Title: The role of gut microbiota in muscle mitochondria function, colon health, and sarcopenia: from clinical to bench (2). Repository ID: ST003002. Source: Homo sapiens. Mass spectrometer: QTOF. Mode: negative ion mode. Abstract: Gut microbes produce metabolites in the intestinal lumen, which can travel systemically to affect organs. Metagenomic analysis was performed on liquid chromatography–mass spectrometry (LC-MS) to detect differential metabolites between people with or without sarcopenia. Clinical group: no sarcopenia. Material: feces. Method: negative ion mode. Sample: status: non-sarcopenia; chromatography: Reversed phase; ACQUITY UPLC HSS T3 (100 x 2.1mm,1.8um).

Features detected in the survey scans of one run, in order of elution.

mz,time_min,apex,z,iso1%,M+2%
293.030,3.68,5.0e2,-,-,-
431.101,3.68,4.2e2,-,-,-
207.031,3.68,4.0e2,-,-,-
411.205,3.68,4.0e2,-,-,-
983.990,3.68,2.8e2,-,-,-
224.093,3.69,1.1e3,-,-,-
133.015,3.69,1.0e3,-,-,-
286.093,3.69,9.5e2,-,-,-
133.030,3.69,8.2e2,-,-,-
177.019,3.69,7.6e2,-,-,-
238.036,3.69,4.8e2,-,-,-
189.857,3.70,3.7e2,-,-,-
97.961,3.70,3.0e2,-,-,-
269.952,3.71,8.1e2,-,-,-
1036.992,3.71,2.7e2,-,-,-
607.164,3.71,1.2e3,1,43,-
540.301,3.71,4.5e2,-,-,-
146.091,3.71,2.3e2,-,-,-
203.886,3.72,3.6e2,-,-,-
198.808,3.72,3.0e2,-,-,-
232.974,3.72,2.7e2,-,-,-
220.846,3.73,5.3e2,-,-,-
283.155,3.73,5.2e2,-,-,-
531.240,3.75,6.9e2,-,-,-
184.881,3.75,2.8e2,-,-,-
504.221,3.75,7.8e2,-,-,-
566.213,3.75,4.1e2,-,-,-
281.023,3.75,3.9e2,-,-,-
245.895,3.76,4.2e2,-,-,-
297.946,3.77,7.5e2,-,-,-
333.922,3.77,6.8e2,-,-,-
335.920,3.77,5.5e2,-,-,-
195.063,3.77,4.8e2,-,-,-
209.082,3.77,4.6e2,-,-,-
527.317,3.77,4.2e2,-,-,-
246.992,3.78,7.8e2,-,-,-
133.033,3.78,5.2e2,-,-,-
167.035,3.78,4.1e2,-,-,-
244.065,3.78,3.1e2,-,-,-
145.862,3.78,3.1e2,-,-,-
577.267,3.79,7.5e2,-,-,-
295.122,3.79,5.9e2,-,-,-
479.300,3.79,4.6e2,-,-,-
123.045,3.80,7.1e2,-,-,-
241.107,3.80,3.0e2,-,-,-
391.139,3.81,1.2e3,-,-,-
119.037,3.81,4.7e2,-,-,-
227.128,3.83,5.3e2,-,-,-
198.907,3.83,4.8e2,-,-,-
166.866,3.83,4.3e2,-,-,-
363.941,3.83,3.2e2,-,-,-
185.875,3.83,2.9e2,-,-,-
514.892,3.84,3.4e2,-,-,-
599.340,3.84,2.7e2,-,-,-
181.839,3.85,3.8e2,-,-,-
177.845,3.85,7.2e2,-,-,-
269.913,3.85,2.5e2,-,-,-
425.090,3.86,1.1e3,-,-,-
195.066,3.86,1.0e3,-,-,-
209.949,3.86,9.6e2,-,-,-
423.075,3.86,7.5e2,-,-,-
224.826,3.86,6.2e2,-,-,-
526.282,3.86,4.1e2,-,-,-
361.222,3.87,5.5e2,-,-,-
281.138,3.87,3.0e2,-,-,-
253.826,3.87,3.0e2,-,-,-
248.092,3.88,4.7e2,-,-,-
203.129,3.88,4.6e2,-,-,-
119.947,3.88,3.6e2,-,-,-
170.884,3.89,5.0e2,-,-,-
359.112,3.89,4.3e2,-,-,-
256.821,3.90,3.4e2,-,-,-
487.090,3.90,5.1e2,-,-,-
399.191,3.90,4.0e2,-,-,-
313.071,3.91,6.5e2,-,-,-
331.049,3.91,5.8e2,-,-,-
199.097,3.91,5.6e2,-,-,-
254.949,3.91,3.6e2,-,-,-
462.186,3.91,3.1e2,-,-,-
217.851,3.92,4.5e2,-,-,-
165.056,3.92,3.6e2,-,-,-
981.016,3.92,3.3e2,-,-,-
955.969,3.93,2.8e2,-,-,-
214.087,3.94,8.8e2,-,-,-
385.091,3.94,6.8e2,-,-,-
215.129,3.94,5.5e2,-,-,-
341.103,3.95,5.0e2,-,-,-
339.087,3.95,3.6e2,-,-,-
123.033,3.95,3.4e2,-,-,-
252.002,3.95,7.1e2,-,-,-
403.103,3.95,5.6e2,-,-,-
665.282,3.95,4.6e2,-,-,-
526.282,3.96,5.8e2,-,-,-
271.984,3.96,5.0e2,-,-,-
293.102,3.98,4.3e2,-,-,-
119.037,3.98,3.6e2,-,-,-
251.092,3.99,4.8e2,-,-,-
317.113,3.99,4.3e2,-,-,-
258.819,3.99,3.9e2,-,-,-
441.085,3.99,3.1e2,-,-,-
245.895,3.99,3.0e2,-,-,-
317.033,4.00,5.9e2,-,-,-
314.060,4.00,5.2e2,-,-,-
101.061,4.00,3.6e2,-,-,-
238.074,4.00,8.8e2,-,-,-
241.048,4.00,7.9e2,-,-,-
320.907,4.00,6.6e2,-,-,-
305.150,4.00,6.3e2,-,-,-
276.020,4.00,5.6e2,-,-,-
214.030,4.00,5.4e2,-,-,-
376.923,4.00,4.9e2,-,-,-
111.075,4.00,4.7e2,-,-,-
300.943,4.00,3.4e2,-,-,-
298.945,4.01,5.4e2,-,-,-
546.187,4.01,3.0e2,-,-,-
363.118,4.02,6.3e2,-,-,-
429.011,4.02,5.0e2,-,-,-
187.098,4.02,3.9e2,-,-,-
195.029,4.03,8.0e2,-,-,-
271.154,4.03,3.6e2,-,-,-
380.080,4.05,8.0e2,-,-,-
337.046,4.05,6.9e2,-,-,-
253.075,4.06,3.9e2,-,-,-
368.003,4.06,3.4e2,-,-,-
407.043,4.06,3.2e2,-,-,-
236.056,4.07,9.9e2,-,-,-
127.871,4.07,9.7e2,-,-,-
190.051,4.07,9.5e2,-,-,-
132.046,4.07,9.1e2,-,-,-
437.098,4.07,9.0e2,-,-,-
405.108,4.07,7.7e2,-,-,-
324.015,4.07,7.5e2,-,-,-
218.046,4.07,7.4e2,-,-,-
363.098,4.07,7.3e2,-,-,-
568.171,4.07,5.0e2,-,-,-
234.041,4.07,5.0e2,-,-,-
375.099,4.07,4.8e2,-,-,-
131.038,4.07,4.0e2,-,-,-
167.018,4.07,3.6e2,-,-,-
286.069,4.07,3.6e2,-,-,-
332.925,4.07,3.5e2,-,-,-
468.102,4.07,3.4e2,-,-,-
203.046,4.07,3.1e2,-,-,-
289.043,4.08,1.3e3,-,-,-
186.056,4.08,1.1e3,-,-,-
142.066,4.08,9.8e2,-,-,-
265.046,4.08,9.5e2,-,-,-
191.046,4.08,8.3e2,-,-,-
262.025,4.08,6.9e2,-,-,-
172.040,4.08,6.2e2,-,-,-
366.904,4.08,6.1e2,-,-,-
160.040,4.08,5.7e2,-,-,-
439.113,4.08,5.6e2,-,-,-
129.055,4.08,5.6e2,-,-,-
364.907,4.08,5.4e2,-,-,-
365.112,4.08,5.1e2,-,-,-
328.041,4.08,5.0e2,-,-,-
431.121,4.08,4.5e2,-,-,-
346.973,4.08,4.3e2,-,-,-
256.038,4.08,4.1e2,-,-,-
168.030,4.08,4.1e2,-,-,-
347.103,4.08,3.9e2,-,-,-
377.115,4.08,3.1e2,-,-,-
452.109,4.08,2.9e2,-,-,-
567.168,4.09,4.7e2,-,-,-
72.994,4.09,3.0e2,-,-,-
335.161,4.10,1.3e3,-,-,-
239.128,4.10,1.0e3,-,-,-
983.990,4.10,3.1e2,-,-,-
357.061,4.10,3.0e2,-,-,-
176.071,4.10,2.7e2,-,-,-
259.144,4.10,8.1e2,-,-,-
371.136,4.10,3.1e2,-,-,-
257.129,4.11,8.8e2,-,-,-
333.145,4.11,7.5e2,-,-,-
303.135,4.11,7.0e2,-,-,-
319.129,4.12,7.6e2,-,-,-
349.201,4.12,4.7e2,-,-,-
165.912,4.13,3.6e2,-,-,-
194.956,4.14,3.0e2,-,-,-
99.082,4.15,3.3e2,-,-,-
271.154,4.15,3.2e2,-,-,-
693.275,4.15,5.7e2,-,-,-
168.887,4.15,3.9e2,-,-,-
184.881,4.15,3.0e2,-,-,-
253.827,4.15,2.7e2,-,-,-
97.961,4.15,2.6e2,-,-,-
289.165,4.16,6.8e2,-,-,-
189.858,4.16,3.1e2,-,-,-
467.063,4.17,3.7e2,-,-,-
514.891,4.17,3.2e2,-,-,-
145.862,4.18,3.3e2,-,-,-
298.109,4.19,2.5e2,-,-,-
317.113,4.20,5.5e2,-,-,-
575.137,4.20,4.1e2,-,-,-
119.037,4.20,2.8e2,-,-,-
305.150,4.20,6.3e2,-,-,-
201.889,4.20,5.3e2,-,-,-
359.207,4.20,5.1e2,-,-,-
231.123,4.21,6.1e2,-,-,-
119.947,4.21,4.4e2,-,-,-
439.069,4.21,3.9e2,-,-,-
258.819,4.21,3.7e2,-,-,-
165.913,4.21,3.4e2,-,-,-
173.013,4.22,2.9e2,-,-,-
482.261,4.23,5.1e2,-,-,-
245.895,4.23,2.7e2,-,-,-
526.283,4.24,7.0e2,1,55,-
256.822,4.24,3.7e2,-,-,-
219.798,4.24,3.4e2,-,-,-
201.025,4.24,2.9e2,-,-,-
387.107,4.25,5.4e2,-,-,-
383.007,4.25,8.9e2,-,-,-
254.948,4.25,3.3e2,-,-,-
209.082,4.26,6.6e2,-,-,-
223.100,4.26,6.1e2,-,-,-
447.204,4.26,4.7e2,-,-,-
253.828,4.26,3.3e2,-,-,-
345.097,4.27,4.9e2,-,-,-
149.009,4.28,5.6e2,-,-,-
313.949,4.28,4.6e2,-,-,-
343.084,4.28,2.8e2,-,-,-
319.130,4.30,4.1e2,-,-,-
401.087,4.30,3.2e2,-,-,-
467.063,4.30,3.1e2,-,-,-
258.002,4.31,4.2e2,-,-,-
199.761,4.31,3.3e2,-,-,-
363.940,4.31,3.2e2,-,-,-
363.180,4.32,5.0e2,-,-,-
340.212,4.32,4.7e2,-,-,-
213.113,4.32,4.4e2,-,-,-
343.212,4.32,4.1e2,-,-,-
199.097,4.32,3.8e2,-,-,-
198.907,4.33,5.5e2,-,-,-
325.913,4.33,3.5e2,-,-,-
164.066,4.34,9.9e2,-,-,-
120.076,4.34,8.5e2,-,-,-
246.075,4.34,5.0e2,-,-,-
393.154,4.34,6.8e2,-,-,-
385.167,4.34,6.3e2,-,-,-
345.227,4.36,7.1e2,-,-,-
527.048,4.36,5.5e2,-,-,-
420.122,4.36,4.2e2,-,-,-
255.116,4.36,3.3e2,-,-,-
165.913,4.36,2.7e2,-,-,-
303.135,4.37,6.6e2,-,-,-
243.124,4.38,1.3e3,-,-,-
335.161,4.38,8.2e2,-,-,-
259.145,4.38,7.4e2,-,-,-
162.805,4.39,3.9e2,-,-,-
383.132,4.39,3.4e2,-,-,-
268.953,4.39,3.2e2,-,-,-
232.985,4.40,8.5e2,-,-,-
123.009,4.40,5.5e2,-,-,-
241.073,4.40,4.8e2,-,-,-
292.961,4.40,4.6e2,-,-,-
319.978,4.40,3.8e2,-,-,-
424.042,4.40,3.6e2,-,-,-
439.831,4.41,9.9e2,-,-,-
441.828,4.41,9.3e2,-,-,-
248.979,4.41,8.6e2,-,-,-
347.939,4.41,6.2e2,-,-,-
323.975,4.41,6.1e2,-,-,-
313.958,4.41,5.6e2,-,-,-
90.035,4.41,5.2e2,-,-,-
288.039,4.41,3.5e2,-,-,-
311.961,4.42,8.8e2,-,-,-
349.935,4.42,6.8e2,-,-,-
209.080,4.42,4.9e2,-,-,-
341.985,4.42,4.5e2,-,-,-
277.969,4.42,3.6e2,-,-,-
257.129,4.43,6.7e2,-,-,-
301.118,4.43,5.7e2,-,-,-
271.060,4.43,5.5e2,-,-,-
333.145,4.43,5.0e2,-,-,-
317.112,4.43,3.8e2,-,-,-
233.139,4.43,3.4e2,-,-,-
427.056,4.43,2.5e2,-,-,-
677.280,4.44,7.0e2,-,-,-
503.192,4.44,4.0e2,-,-,-
253.827,4.44,3.8e2,-,-,-
254.949,4.44,2.8e2,-,-,-
981.016,4.45,3.6e2,-,-,-
385.166,4.46,3.8e2,-,-,-
258.002,4.46,3.2e2,-,-,-
487.236,4.47,5.6e2,-,-,-
113.989,4.47,3.6e2,-,-,-
203.886,4.47,3.3e2,-,-,-
381.191,4.48,9.3e2,-,-,-
256.822,4.48,4.2e2,-,-,-
143.071,4.48,3.4e2,-,-,-
220.115,4.49,9.6e2,-,-,-
231.124,4.49,7.7e2,-,-,-
329.103,4.49,4.8e2,-,-,-
280.123,4.49,4.6e2,-,-,-
146.058,4.49,4.2e2,-,-,-
647.269,4.49,6.5e2,-,-,-
229.108,4.49,6.2e2,-,-,-
201.025,4.49,3.7e2,-,-,-
262.070,4.49,3.6e2,-,-,-
273.170,4.50,4.7e2,-,-,-
349.176,4.50,4.3e2,-,-,-
194.956,4.50,4.0e2,-,-,-
144.045,4.51,1.0e3,-,-,-
241.145,4.51,7.2e2,-,-,-
420.123,4.51,6.0e2,-,-,-
357.182,4.51,5.1e2,-,-,-
983.990,4.51,4.2e2,-,-,-
173.013,4.51,3.9e2,-,-,-
229.144,4.52,7.1e2,-,-,-
285.964,4.52,4.7e2,-,-,-
243.124,4.52,3.8e2,-,-,-
211.000,4.52,2.5e2,-,-,-
677.280,4.53,4.2e2,-,-,-
270.171,4.53,4.2e2,-,-,-
232.059,4.54,3.8e2,-,-,-
166.866,4.54,4.9e2,-,-,-
170.885,4.54,4.8e2,-,-,-
181.839,4.54,3.7e2,-,-,-
283.967,4.55,6.8e2,-,-,-
363.943,4.55,3.0e2,-,-,-
343.212,4.56,8.0e2,-,-,-
510.288,4.56,7.1e2,-,-,-
293.102,4.57,6.7e2,-,-,-
389.123,4.57,4.9e2,-,-,-
210.949,4.57,3.4e2,-,-,-
181.938,4.57,2.6e2,-,-,-
345.227,4.58,3.8e2,-,-,-
168.888,4.58,2.9e2,-,-,-
184.877,4.59,3.4e2,-,-,-
201.113,4.59,3.3e2,-,-,-
113.989,4.59,3.2e2,-,-,-
349.001,4.59,4.6e2,-,-,-
357.894,4.59,3.0e2,-,-,-
220.022,4.60,1.3e3,-,-,-
293.034,4.60,1.1e3,-,-,-
296.008,4.60,9.1e2,-,-,-
193.004,4.60,8.1e2,-,-,-
245.139,4.60,6.9e2,-,-,-
369.065,4.60,6.1e2,-,-,-
279.917,4.60,5.4e2,-,-,-
298.982,4.60,4.5e2,-,-,-
514.891,4.60,3.7e2,-,-,-
582.378,4.61,1.2e3,-,-,-
355.897,4.61,6.2e2,-,-,-
607.168,4.61,5.0e2,-,-,-
589.152,4.61,3.1e2,-,-,-
319.929,4.61,3.0e2,-,-,-
97.960,4.61,2.9e2,-,-,-
254.994,4.62,8.8e2,-,-,-
277.920,4.62,7.4e2,-,-,-
268.990,4.62,5.4e2,-,-,-
347.160,4.62,5.3e2,-,-,-
353.127,4.63,4.3e2,-,-,-
466.291,4.63,3.8e2,-,-,-
487.236,4.63,3.5e2,-,-,-
428.191,4.64,1.2e3,1,33,-
197.082,4.64,1.1e3,-,-,-
365.196,4.64,8.6e2,-,-,-
160.106,4.64,5.6e2,-,-,-
645.253,4.64,3.4e2,-,-,-
357.922,4.64,4.5e2,-,-,-
359.920,4.64,4.1e2,-,-,-
619.310,4.64,4.1e2,-,-,-
625.276,4.64,3.2e2,-,-,-
255.150,4.65,5.2e2,-,-,-
338.196,4.65,4.2e2,-,-,-
522.187,4.65,3.4e2,-,-,-
119.037,4.65,3.1e2,-,-,-
113.097,4.66,6.6e2,-,-,-
189.957,4.66,4.6e2,-,-,-
241.107,4.67,3.4e2,-,-,-
482.191,4.67,3.3e2,-,-,-
134.894,4.67,2.4e2,-,-,-
659.189,4.68,3.9e2,-,-,-
159.070,4.68,3.3e2,-,-,-
173.013,4.68,3.0e2,-,-,-
130.066,4.69,6.7e2,-,-,-
571.255,4.69,6.0e2,-,-,-
355.142,4.69,4.6e2,-,-,-
378.130,4.69,1.1e3,-,-,-
617.260,4.69,7.3e2,-,-,-
257.166,4.69,7.2e2,-,-,-
297.097,4.69,6.5e2,-,-,-
486.252,4.70,3.8e2,-,-,-
413.103,4.70,2.6e2,-,-,-
198.808,4.71,2.6e2,-,-,-
283.118,4.72,1.3e3,-,-,-
225.112,4.72,4.5e2,-,-,-
517.171,4.72,3.8e2,-,-,-
361.935,4.73,6.1e2,-,-,-
300.040,4.73,5.6e2,-,-,-
137.098,4.73,5.1e2,-,-,-
325.959,4.74,1.3e3,-,-,-
221.079,4.74,1.1e3,-,-,-
359.938,4.74,7.0e2,-,-,-
367.987,4.74,6.1e2,-,-,-
689.280,4.74,4.1e2,-,-,-
363.939,4.74,3.2e2,-,-,-
445.189,4.74,1.2e3,1,28,-
